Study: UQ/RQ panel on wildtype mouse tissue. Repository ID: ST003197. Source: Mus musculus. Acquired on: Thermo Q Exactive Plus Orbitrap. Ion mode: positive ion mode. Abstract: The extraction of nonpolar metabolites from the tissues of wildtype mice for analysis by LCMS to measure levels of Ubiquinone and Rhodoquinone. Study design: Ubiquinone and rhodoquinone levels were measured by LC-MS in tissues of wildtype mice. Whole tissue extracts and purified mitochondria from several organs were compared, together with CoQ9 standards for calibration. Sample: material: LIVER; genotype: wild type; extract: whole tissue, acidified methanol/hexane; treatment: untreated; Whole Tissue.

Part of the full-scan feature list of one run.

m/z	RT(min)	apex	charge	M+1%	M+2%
677.479	8.56	2.1e4	-	-	-
856.651	8.56	1.9e4	-	-	-
843.722	8.56	1.8e4	-	-	-
819.600	8.56	1.5e4	-	-	-
927.708	8.56	3.3e4	-	-	-
751.527	8.56	1.6e4	-	-	-
843.690	8.56	1.5e4	-	-	-
857.669	8.57	3.1e4	-	-	-
651.452	8.57	1.9e4	-	-	-
859.680	8.57	1.7e4	-	-	-
727.453	8.57	2.2e4	-	-	-
744.566	8.57	1.6e4	-	-	-
605.412	8.58	1.7e4	-	-	-
611.601	8.58	1.5e4	-	-	-
877.737	8.58	1.6e4	-	-	-
940.743	8.58	3.3e4	-	-	-
927.698	8.58	3.2e4	1	61	-
953.710	8.58	2.4e4	-	-	-
797.550	8.58	1.9e4	-	-	-
900.690	8.58	1.8e4	-	-	-
659.528	8.58	1.7e4	-	-	-
716.551	8.58	1.6e4	-	-	-
853.604	8.58	1.5e4	-	-	-
963.717	8.58	1.5e4	1	66	-
879.625	8.58	3.8e4	1	61	-
951.698	8.58	3.5e4	-	-	-
610.596	8.58	3.1e4	-	-	-
863.657	8.58	3.1e4	-	-	-
629.478	8.58	2.6e4	1	46	-
947.692	8.58	2.6e4	-	-	-
801.598	8.58	2.5e4	-	-	-
773.567	8.58	2.5e4	-	-	-
641.355	8.58	2.3e4	-	-	-
840.673	8.58	2.2e4	-	-	-
645.445	8.58	2.1e4	-	-	-
835.589	8.58	1.9e4	1	59	-
950.692	8.58	1.9e4	-	-	-
775.579	8.58	1.8e4	-	-	-
757.586	8.58	1.8e4	-	-	-
957.708	8.58	1.7e4	1	50	-
845.623	8.58	1.6e4	-	-	-
944.721	8.59	1.8e4	-	-	-
764.530	8.59	1.6e4	-	-	-
815.637	8.59	1.5e4	-	-	-
916.692	8.59	3.4e4	-	-	-
841.696	8.59	3.3e4	1	59	-
783.572	8.59	2.6e4	-	-	-
813.609	8.59	2.5e4	-	-	-
872.751	8.59	2.0e4	-	-	-
675.502	8.60	1.6e4	-	-	-
941.721	8.60	3.8e4	1	62	87
799.576	8.60	3.4e4	-	-	-
857.659	8.60	3.2e4	-	-	-
949.688	8.60	3.1e4	-	-	-
855.640	8.60	3.0e4	-	-	-
899.752	8.60	2.9e4	-	-	-
953.720	8.60	2.8e4	1	51	-
926.711	8.60	2.8e4	-	-	-
825.578	8.60	2.6e4	-	-	-
787.590	8.60	2.6e4	-	-	-
773.566	8.60	2.6e4	-	-	-
890.659	8.60	2.5e4	-	-	-
813.618	8.60	2.5e4	-	-	-
947.696	8.60	2.4e4	-	-	-
872.762	8.60	2.3e4	-	-	-
835.604	8.60	2.1e4	-	-	-
843.719	8.60	2.1e4	-	-	-
769.564	8.60	2.1e4	-	-	-
781.555	8.60	2.0e4	-	-	-
928.695	8.60	1.8e4	-	-	-
965.719	8.60	1.8e4	-	-	-
810.571	8.60	1.8e4	-	-	-
952.721	8.60	1.7e4	-	-	-
821.608	8.60	1.6e4	-	-	-
946.714	8.60	1.5e4	-	-	-
605.419	8.61	2.0e4	-	-	-
693.473	8.61	1.7e4	-	-	-
767.544	8.61	1.6e4	-	-	-
614.488	8.61	1.6e4	-	-	-
641.369	8.61	1.5e4	1	39	-
752.510	8.61	2.3e4	1	64	-
632.643	8.61	2.0e4	-	-	-
823.594	8.61	1.8e4	-	-	-
833.600	8.61	1.6e4	-	-	-
887.683	8.61	3.3e4	-	-	-
660.497	8.62	1.6e4	-	-	-
813.601	8.62	2.2e4	-	-	-
732.555	8.62	1.9e4	-	-	-
859.669	8.62	1.5e4	-	-	-
943.726	8.62	2.4e4	-	-	-
810.562	8.62	1.9e4	-	-	-
768.550	8.62	1.6e4	-	-	-
775.583	8.63	1.7e4	-	-	-
828.542	8.63	2.1e4	-	-	-
738.511	8.63	1.6e4	-	-	-
782.566	8.63	2.2e4	-	-	-
629.484	8.63	1.8e4	-	-	-
863.648	8.64	2.3e4	-	-	-
835.589	8.64	1.9e4	-	-	-
840.683	8.64	1.6e4	-	-	-
639.414	8.64	1.6e4	-	-	-
688.531	8.64	2.1e4	-	-	-
783.569	8.65	2.3e4	-	-	-
797.564	8.65	1.5e4	-	-	-
926.705	8.65	2.2e4	-	-	-
880.625	8.65	2.1e4	-	-	-
813.615	8.65	2.1e4	-	-	-
786.600	8.65	1.6e4	-	-	-
928.707	8.66	1.7e4	-	-	-
765.528	8.66	1.6e4	-	-	-
642.514	8.66	1.6e4	-	-	-
660.497	8.66	1.6e4	1	59	-
943.716	8.67	2.4e4	-	-	-
783.582	8.67	2.0e4	-	-	-
945.716	8.67	1.7e4	-	-	-
769.567	8.67	1.5e4	-	-	-
879.650	8.68	2.6e4	-	-	-
781.556	8.68	2.1e4	-	-	-
750.527	8.68	1.5e4	-	-	-
621.436	8.68	2.6e4	-	-	-
788.612	8.68	1.6e4	-	-	-
649.452	8.68	2.2e4	1	51	-
872.750	8.68	1.9e4	1	52	-
879.627	8.68	3.9e4	-	-	-
903.642	8.68	2.6e4	-	-	-
799.572	8.68	2.5e4	-	-	-
810.564	8.68	1.7e4	-	-	-
723.513	8.68	1.6e4	-	-	-
614.492	8.68	1.5e4	-	-	-
927.704	8.69	3.1e4	-	-	-
863.658	8.69	2.6e4	1	73	-
669.427	8.69	2.2e4	-	-	-
947.681	8.69	2.1e4	-	-	-
859.683	8.69	2.0e4	-	-	-
793.572	8.69	2.0e4	-	-	-
953.714	8.69	1.9e4	-	-	-
904.677	8.69	1.6e4	-	-	-
771.580	8.69	1.6e4	-	-	-
890.668	8.69	2.6e4	-	-	-
928.721	8.69	2.0e4	-	-	-
837.593	8.69	1.9e4	-	-	-
768.546	8.69	1.7e4	-	-	-
821.624	8.69	1.7e4	-	-	-
941.728	8.69	3.0e4	1	59	-
811.571	8.69	2.6e4	-	-	-
645.449	8.69	2.3e4	-	-	-
775.577	8.69	2.1e4	-	-	-
764.521	8.69	1.8e4	-	-	-
757.575	8.69	1.7e4	-	-	-
840.679	8.69	1.7e4	-	-	-
950.689	8.69	1.7e4	-	-	-
761.574	8.69	1.5e4	-	-	-
783.568	8.69	2.8e4	-	-	-
737.549	8.69	2.1e4	-	-	-
619.439	8.69	2.0e4	-	-	-
752.511	8.69	1.8e4	-	-	-
827.598	8.69	1.8e4	-	-	-
797.549	8.69	1.8e4	-	-	-
825.581	8.69	1.6e4	-	-	-
890.661	8.70	2.1e4	-	-	-
942.721	8.70	1.8e4	-	-	-
801.592	8.71	2.8e4	-	-	-
658.513	8.71	2.5e4	-	-	-
783.586	8.71	2.4e4	-	-	-
835.590	8.71	2.4e4	-	-	-
928.704	8.71	2.3e4	-	-	-
837.597	8.71	2.3e4	-	-	-
842.700	8.71	2.2e4	-	-	-
833.600	8.71	2.1e4	-	-	-
803.594	8.71	1.7e4	-	-	-
849.627	8.71	1.6e4	-	-	-
765.524	8.71	1.6e4	-	-	-
853.722	8.71	1.5e4	-	-	-
926.696	8.72	2.5e4	-	-	-
631.476	8.72	2.0e4	-	-	-
672.533	8.72	1.9e4	-	-	-
673.499	8.72	1.9e4	-	-	-
819.597	8.72	1.6e4	-	-	-
614.491	8.72	1.5e4	-	-	-
752.518	8.72	1.5e4	-	-	-
879.626	8.73	3.3e4	-	-	-
872.759	8.73	2.2e4	-	-	-
732.547	8.73	1.9e4	-	-	-
861.639	8.73	1.7e4	-	-	-
635.459	8.73	1.9e4	-	-	-
827.593	8.73	1.7e4	-	-	-
951.698	8.73	2.9e4	-	-	-
839.669	8.73	2.7e4	1	66	-
657.510	8.73	2.5e4	-	-	-
629.478	8.73	2.4e4	1	57	-
781.552	8.73	2.3e4	-	-	-
953.722	8.73	2.2e4	-	-	-
827.607	8.73	2.0e4	-	-	-
928.715	8.73	1.9e4	-	-	-
688.527	8.73	1.8e4	-	-	-
864.652	8.73	1.7e4	-	-	-
774.578	8.73	1.7e4	-	-	-
952.715	8.73	1.6e4	-	-	-
601.519	8.73	1.6e4	-	-	-
967.706	8.73	1.6e4	1	68	-
834.605	8.73	1.5e4	-	-	-
795.549	8.73	1.5e4	-	-	-
800.588	8.73	1.5e4	-	-	-
941.722	8.73	3.5e4	-	-	-
943.719	8.73	2.8e4	1	68	-
809.582	8.73	2.5e4	-	-	-
671.469	8.73	2.5e4	-	-	-
808.579	8.73	2.1e4	-	-	-
837.604	8.73	2.1e4	-	-	-
787.598	8.73	2.1e4	1	77	53
677.479	8.73	2.0e4	-	-	-
856.655	8.73	1.9e4	-	-	-
859.670	8.73	1.8e4	-	-	-
902.726	8.73	1.7e4	-	-	-
693.475	8.73	1.7e4	-	-	-
890.667	8.74	2.9e4	-	-	-
811.580	8.74	2.6e4	-	-	-
813.600	8.74	2.6e4	-	-	-
942.709	8.74	1.9e4	-	-	-
648.468	8.74	1.6e4	-	-	-
659.530	8.74	1.6e4	-	-	-
788.613	8.74	1.6e4	-	-	-
828.541	8.75	1.6e4	-	-	-
783.574	8.75	2.8e4	-	-	-
813.610	8.75	2.2e4	-	-	-
947.685	8.75	1.9e4	-	-	-
916.699	8.75	2.7e4	-	-	-
945.711	8.75	1.9e4	-	-	-
757.582	8.75	1.9e4	-	-	-
632.636	8.75	1.8e4	-	-	-
793.573	8.75	1.8e4	-	-	-
861.629	8.75	1.6e4	-	-	-
879.624	8.76	3.3e4	-	-	-
927.703	8.76	3.3e4	-	-	-
840.685	8.76	1.6e4	-	-	-
863.648	8.76	2.9e4	-	-	-
880.657	8.76	2.2e4	-	-	-
773.571	8.76	2.2e4	-	-	-
827.598	8.76	2.0e4	-	-	-
930.683	8.76	1.6e4	-	-	-
853.614	8.76	1.6e4	-	-	-
651.444	8.76	1.6e4	-	-	-
800.576	8.76	1.5e4	-	-	-
744.565	8.76	1.5e4	-	-	-
949.695	8.76	2.6e4	-	-	-
942.727	8.76	1.8e4	-	-	-
672.532	8.77	1.7e4	-	-	-
879.651	8.77	2.9e4	-	-	-
828.542	8.77	2.1e4	-	-	-
808.575	8.77	2.1e4	-	-	-
859.686	8.77	1.8e4	-	-	-
737.550	8.77	2.0e4	-	-	-
827.613	8.77	1.7e4	-	-	-
944.712	8.77	1.6e4	-	-	-
764.516	8.77	1.9e4	-	-	-
797.552	8.77	1.5e4	-	-	-
614.490	8.78	1.6e4	-	-	-
688.530	8.78	2.0e4	-	-	-
837.607	8.78	1.8e4	-	-	-
863.660	8.78	2.7e4	-	-	-
638.604	8.78	2.2e4	-	-	-
677.484	8.78	2.0e4	-	-	-
947.682	8.78	1.8e4	-	-	-
903.665	8.78	1.7e4	-	-	-
621.441	8.79	2.4e4	-	-	-
899.726	8.79	2.2e4	-	-	-
904.661	8.79	1.7e4	-	-	-
809.580	8.79	1.9e4	-	-	-
635.461	8.79	1.8e4	-	-	-
827.594	8.79	1.7e4	-	-	-
969.733	8.79	1.5e4	-	-	-
768.550	8.80	1.9e4	-	-	-
744.575	8.80	1.6e4	-	-	-
631.483	8.81	1.6e4	-	-	-
808.583	8.81	2.0e4	-	-	-
752.511	8.81	2.0e4	-	-	-
813.607	8.81	2.2e4	-	-	-
737.548	8.81	2.1e4	-	-	-
738.513	8.81	1.5e4	-	-	-
781.550	8.82	1.9e4	-	-	-
752.507	8.82	1.8e4	-	-	-
632.643	8.82	2.1e4	-	-	-
952.722	8.82	1.7e4	-	-	-
942.711	8.82	1.6e4	-	-	-
872.748	8.82	1.6e4	-	-	-
795.566	8.82	1.6e4	-	-	-
773.564	8.83	2.4e4	-	-	-
811.567	8.83	2.0e4	-	-	-
631.476	8.83	1.9e4	-	-	-
732.553	8.83	1.7e4	-	-	-
811.582	8.83	2.5e4	-	-	-
657.511	8.83	2.1e4	-	-	-
945.722	8.83	1.9e4	-	-	-
837.595	8.83	1.9e4	-	-	-
797.551	8.83	1.6e4	-	-	-
963.721	8.83	1.5e4	-	-	-
946.713	8.83	1.5e4	-	-	-
808.573	8.83	1.8e4	-	-	-
677.487	8.83	1.7e4	-	-	-
810.565	8.83	1.7e4	-	-	-
737.539	8.83	1.7e4	-	-	-
799.567	8.83	2.3e4	-	-	-
673.480	8.83	2.3e4	-	-	-
781.561	8.83	2.1e4	-	-	-
769.565	8.83	2.0e4	-	-	-
967.716	8.83	1.8e4	-	-	-
943.719	8.84	2.8e4	1	57	-
926.704	8.84	2.4e4	-	-	-
827.606	8.84	2.3e4	-	-	-
859.679	8.84	1.7e4	-	-	-
969.722	8.84	1.5e4	-	-	-
899.714	8.84	2.4e4	-	-	-
928.712	8.84	1.9e4	-	-	-
793.581	8.84	1.6e4	-	-	-
799.577	8.84	2.7e4	-	-	-
737.547	8.84	2.2e4	-	-	-
879.625	8.85	3.5e4	1	59	-
940.745	8.85	3.2e4	-	-	-
757.583	8.85	2.0e4	-	-	-
641.356	8.85	2.0e4	-	-	-
840.674	8.85	1.8e4	-	-	-
793.568	8.85	1.7e4	1	56	-
843.689	8.85	1.6e4	-	-	-
864.657	8.85	1.6e4	-	-	-
771.588	8.85	1.6e4	-	-	-
788.603	8.85	1.5e4	-	-	-
916.691	8.85	2.9e4	-	-	-
949.684	8.85	2.6e4	-	-	-
783.580	8.85	2.3e4	-	-	-
947.680	8.85	2.2e4	-	-	-
861.634	8.85	1.8e4	-	-	-
819.596	8.85	1.7e4	-	-	-
951.699	8.85	2.7e4	1	57	-
671.468	8.85	2.4e4	-	-	-
669.428	8.85	2.2e4	-	-	-
619.437	8.85	1.9e4	-	-	-
755.568	8.85	1.8e4	-	-	-
847.630	8.85	1.6e4	-	-	-
601.520	8.85	1.6e4	-	-	-
965.723	8.85	1.6e4	-	-	-
767.530	8.85	1.6e4	-	-	-
781.557	8.86	2.2e4	-	-	-
872.750	8.86	2.0e4	-	-	-
853.622	8.86	1.6e4	-	-	-
750.519	8.86	1.6e4	-	-	-
638.605	8.86	2.1e4	-	-	-
809.575	8.86	2.0e4	-	-	-
944.716	8.86	1.5e4	-	-	-
621.437	8.87	2.7e4	-	-	-
877.736	8.87	1.5e4	-	-	-
945.732	8.87	2.0e4	-	-	-
659.527	8.87	1.6e4	-	-	-
783.568	8.87	2.4e4	-	-	-
660.494	8.87	1.5e4	-	-	-
716.550	8.88	1.5e4	-	-	-
750.521	8.88	1.5e4	-	-	-
648.472	8.88	2.0e4	-	-	-
839.668	8.89	2.6e4	1	64	-
947.693	8.89	2.0e4	1	60	109
673.484	8.89	2.0e4	-	-	-
835.595	8.89	1.8e4	-	-	-
859.681	8.89	1.8e4	-	-	-
672.534	8.89	1.9e4	-	-	-
941.720	8.89	3.3e4	1	53	-
925.693	8.89	3.1e4	-	-	-
903.641	8.89	2.7e4	-	-	-
819.591	8.89	1.7e4	-	-	-
930.683	8.89	1.6e4	-	-	-
645.450	8.90	1.9e4	-	-	-
810.557	8.90	1.8e4	-	-	-
864.657	8.90	1.7e4	-	-	-
879.622	8.90	3.1e4	-	-	-
797.567	8.90	1.7e4	-	-	-
949.683	8.91	2.3e4	-	-	-
930.660	8.91	1.8e4	-	-	-
853.616	8.91	1.7e4	-	-	-
856.655	8.91	1.6e4	-	-	-
925.685	8.91	3.9e4	-	-	-
903.669	8.91	2.6e4	-	-	-
828.540	8.91	2.3e4	-	-	-
809.580	8.91	2.2e4	-	-	-
945.711	8.91	1.9e4	-	-	-
801.609	8.91	1.7e4	-	-	-
823.593	8.91	1.5e4	-	-	-
677.475	8.91	1.9e4	-	-	-
813.610	8.92	1.9e4	-	-	-
842.691	8.92	1.8e4	-	-	-
732.547	8.92	1.6e4	-	-	-
619.443	8.92	1.6e4	-	-	-
879.650	8.92	3.2e4	-	-	-
783.579	8.92	2.6e4	-	-	-
903.644	8.92	2.4e4	-	-	-
757.568	8.92	2.2e4	-	-	-
859.671	8.92	2.1e4	-	-	-
930.678	8.92	1.7e4	-	-	-
825.578	8.92	1.6e4	-	-	-
950.690	8.92	1.5e4	-	-	-
683.430	8.92	1.9e4	-	-	-
827.620	8.92	1.5e4	-	-	-
926.707	8.93	2.3e4	-	-	-
